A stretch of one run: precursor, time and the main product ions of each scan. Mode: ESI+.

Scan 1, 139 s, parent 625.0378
622.0287:100 623.0317:18 540.0054:12 477.9905:4 558.0176:4 475.9932:2 393.9688:2 455.9888:2 413.9778:2 541.0091:2 331.9539:2 415.9723:2 351.9611:1

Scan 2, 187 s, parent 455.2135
223.0714:100 195.0762:79 224.0758:15 294.1425:13 116.0698:12 196.0793:12 322.1382:7 232.1431:6 161.0715:6 132.0637:4 133.0750:3 98.0616:3 136.0777:3 209.1361:3 167.0840:3 237.1267:3 323.1431:3 367.1111:3 129.0984:3

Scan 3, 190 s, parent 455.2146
223.0708:100 195.0768:98 196.0800:16 224.0751:16 116.0718:10 122.0611:7 322.1370:6 294.1441:4 323.1458:3 161.0717:3 232.1503:3 213.0863:3 133.0758:2 197.0833:2 149.0693:2 166.0509:2 70.0668:2 117.0742:2 225.0774:2 233.1475:2 323.9698:2

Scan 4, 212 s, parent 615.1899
615.1897:100 613.1736:13 136.0772:11 228.1273:7 555.1549:5

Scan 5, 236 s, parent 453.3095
384.2531:100 453.3112:44 385.2579:29 175.0051:4 249.1636:3 147.1149:3

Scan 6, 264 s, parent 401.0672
255.0648:100 329.0339:47 274.0394:38 311.0220:37 293.0127:26 283.0427:17 256.0641:14 339.0176:8 331.0371:4 330.0354:4 265.0260:4 347.0418:3

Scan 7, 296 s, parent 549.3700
549.3685:100 536.2382:37 531.3564:18 547.3839:12 518.2281:12 445.2254:8 500.2159:8 463.2300:7 532.3717:7 533.3639:6

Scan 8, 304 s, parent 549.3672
549.3676:100 463.2385:42 481.2469:40 445.2250:34 531.3601:21 532.3610:19 482.2553:13 446.2270:10 547.3426:8 424.3125:7 426.1994:7 137.0964:6 126.0234:6 451.2456:6 531.3093:6

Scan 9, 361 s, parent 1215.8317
821.5189:100 820.5107:84 819.5075:81 825.5247:50 822.5250:45 435.2480:41 826.5299:24 823.5236:19 436.2512:10 827.5300:9 824.5233:8 837.5216:4 838.5256:3 413.2682:3 1212.7947:3 465.2532:3 839.5290:2 1211.7942:2 828.5400:2 805.5104:1 437.2571:1 605.4008:1

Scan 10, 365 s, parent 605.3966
426.2523:100 408.2422:81 409.2487:56 426.7546:55 408.7434:54 445.2255:44 400.2455:38 409.7519:34 427.2176:33 417.2475:32 371.2597:22 418.2531:22 427.2563:21 400.7476:21 325.2518:19 417.7494:18 410.2491:17 446.2323:14 353.2476:13 309.2586:11 428.2217:10 418.7555:10

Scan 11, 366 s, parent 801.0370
411.2508:100 412.2545:26 413.2643:14 414.2690:3 429.2608:2

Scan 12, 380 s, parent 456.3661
415.2814:100 416.2851:35 357.2798:25 358.2823:15 433.2958:10 449.2580:9 431.2493:7 417.2850:6 413.2359:5 450.2577:4 395.2184:4 434.2907:4 215.1790:4 359.2830:4 95.0863:3 229.1568:3 248.1721:3 243.2107:3 145.1014:3 433.2524:3 247.1673:3 195.1390:3

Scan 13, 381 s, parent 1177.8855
357.2794:100 358.2827:26 375.2899:18 785.5923:14 786.5955:7 339.2689:6 376.2932:5 359.2859:3 767.5819:3 393.3003:2 787.5995:2 340.2718:2 768.5858:1

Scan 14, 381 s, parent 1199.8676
415.2825:100 416.2860:25 807.5744:17 413.2668:13 433.2931:12 808.5772:9 417.2890:4 414.2701:4 434.2963:3 809.5814:3 608.4180:2 357.2793:2 608.9211:1

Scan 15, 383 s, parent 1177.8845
357.2794:100 358.2827:27 375.2894:16 785.5914:10 339.2687:6 373.2748:5 786.5954:5 376.2931:4 355.2640:4 359.2856:3 783.5767:2 767.5820:2 374.2779:2 340.2719:2 784.5787:2 393.2997:2 787.6000:1 356.2674:1 768.5847:1

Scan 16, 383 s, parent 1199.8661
413.2665:100 415.2819:78 414.2698:31 416.2853:20 807.5731:10 433.2931:10 808.5789:5 417.2877:3 805.5552:3 434.2969:2 357.2785:2 806.5580:1 809.5819:1

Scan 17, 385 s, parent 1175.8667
357.2794:100 358.2830:24 373.2737:21 355.2626:19 375.2884:17 783.5781:9 374.2749:7 339.2695:7 785.5889:5 784.5760:4 359.2833:3 376.2946:3 765.5646:3 337.2542:3 356.2689:3 393.3007:2 766.5754:2 782.5692:2 243.2142:2 786.6016:2 340.2756:1 413.2634:1

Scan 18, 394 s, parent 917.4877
917.4895:100 443.1145:4

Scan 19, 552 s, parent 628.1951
355.0692:100 356.0701:38 285.0097:36 223.0640:35 299.0613:26 371.1024:22 267.0003:20 281.0507:20 357.0623:14 225.0412:14 300.0643:12 341.0163:11 73.0472:10 429.0874:9 297.0822:9 359.0301:9 361.0241:7 301.0599:7 167.0543:7 286.0089:7 91.0584:7 209.0776:7

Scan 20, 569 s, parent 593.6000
310.3091:100 327.3360:35 311.3148:31 309.3248:28 284.8111:11 312.3236:9 209.0741:7

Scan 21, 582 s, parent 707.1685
707.1685:100 357.0706:10 223.0637:5 355.0696:5 356.0709:3 300.0610:3 360.0301:2 431.0894:2 283.0469:2 371.0983:2 225.0601:2 359.0307:2 373.0971:2 403.1929:2 301.0649:2 140.0663:1 123.0411:1 281.0519:1 361.0256:1 224.0623:1 358.0586:1 167.0542:1

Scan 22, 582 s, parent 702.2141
355.0695:100 356.0691:42 299.0626:37 223.0636:29 266.9976:28 359.0283:22 285.0100:21 371.1001:21 341.0154:19 429.0901:17 281.0503:16 297.0824:14 224.0612:13 357.0670:12 225.0463:11 73.0480:11 149.0414:11 300.0646:10 358.0623:10 360.0255:10 283.0429:9 642.3745:9

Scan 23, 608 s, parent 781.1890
781.1854:100 355.0692:11 357.0654:7 356.0665:7 299.0576:6 361.0263:5 285.0054:4 358.0697:4 224.0630:3 429.0891:3 281.0535:3 343.0168:3 286.0119:3 447.1089:3 372.1012:3 149.0423:3 341.0194:3 123.0429:3 282.0545:3 300.0658:3 373.1007:3 301.0594:2

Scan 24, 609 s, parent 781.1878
781.1885:100 355.0709:13 357.0665:13 356.0710:9 223.0651:7 299.0651:5 358.0731:5 285.0108:5 359.0328:5 281.0537:5 225.0500:4 287.0093:4 360.0296:4 283.0479:4 301.0606:3 429.0940:3 300.0606:3 284.8133:3 371.0988:3 123.0407:3 343.0097:3 227.0434:2

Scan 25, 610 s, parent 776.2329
355.0687:100 299.0606:37 223.0626:35 356.0689:31 359.0327:30 281.0508:26 371.0984:23 429.0874:19 285.0107:18 357.0660:15 360.0293:13 341.0201:12 430.0857:11 445.1253:11 372.1043:10 300.0631:10 225.0443:9 373.0980:9 267.0011:9 73.0482:8 239.0870:8 149.0462:7

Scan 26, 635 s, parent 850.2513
355.0705:100 299.0617:46 371.1000:41 356.0709:37 359.0293:34 429.0873:24 341.0183:22 285.0099:20 357.0665:18 372.1013:17 223.0642:14 430.0862:14 373.0951:14 281.0487:12 361.0292:11 297.0843:11 445.1211:10 224.0647:8 149.0416:8 225.0407:8 73.0471:7 415.0383:7

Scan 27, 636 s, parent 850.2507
355.0713:100 356.0709:33 371.1023:31 223.0640:27 359.0289:24 285.0098:21 299.0606:21 281.0520:19 429.0888:19 357.0689:17 341.0193:16 372.1020:14 445.1221:11 266.9990:9 373.0951:8 430.0867:8 297.0832:7 361.0265:7 301.0566:7 431.0858:6 300.0582:6 286.0079:6

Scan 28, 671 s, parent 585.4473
585.4532:100 583.3287:8 582.3622:7 197.0776:7 209.0760:6 195.0993:6 137.0536:6 558.0155:5 293.1371:5 279.1215:5 235.1289:5 437.2127:5 371.1900:5 237.1131:4 529.3758:4 179.0647:4

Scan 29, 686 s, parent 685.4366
685.4361:100

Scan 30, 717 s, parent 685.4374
685.4384:100 237.1096:10 683.4348:6 90.9770:5 197.0773:5 123.0421:5 181.0845:5 233.1164:4 132.9844:4 683.5227:4 209.0768:3

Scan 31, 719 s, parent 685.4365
685.4407:100 226.9497:9 223.0925:8 253.1077:6 683.6069:5 165.0547:5 253.1438:5 683.4267:5 299.1372:5 158.9651:5

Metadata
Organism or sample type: Acinonyx jubatus
Acquired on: maXis
Material: feces
Treatment: diet change to new meat diet
Time: Day 9
Method: C18 positive ESI maXis
Health: healthy
Project: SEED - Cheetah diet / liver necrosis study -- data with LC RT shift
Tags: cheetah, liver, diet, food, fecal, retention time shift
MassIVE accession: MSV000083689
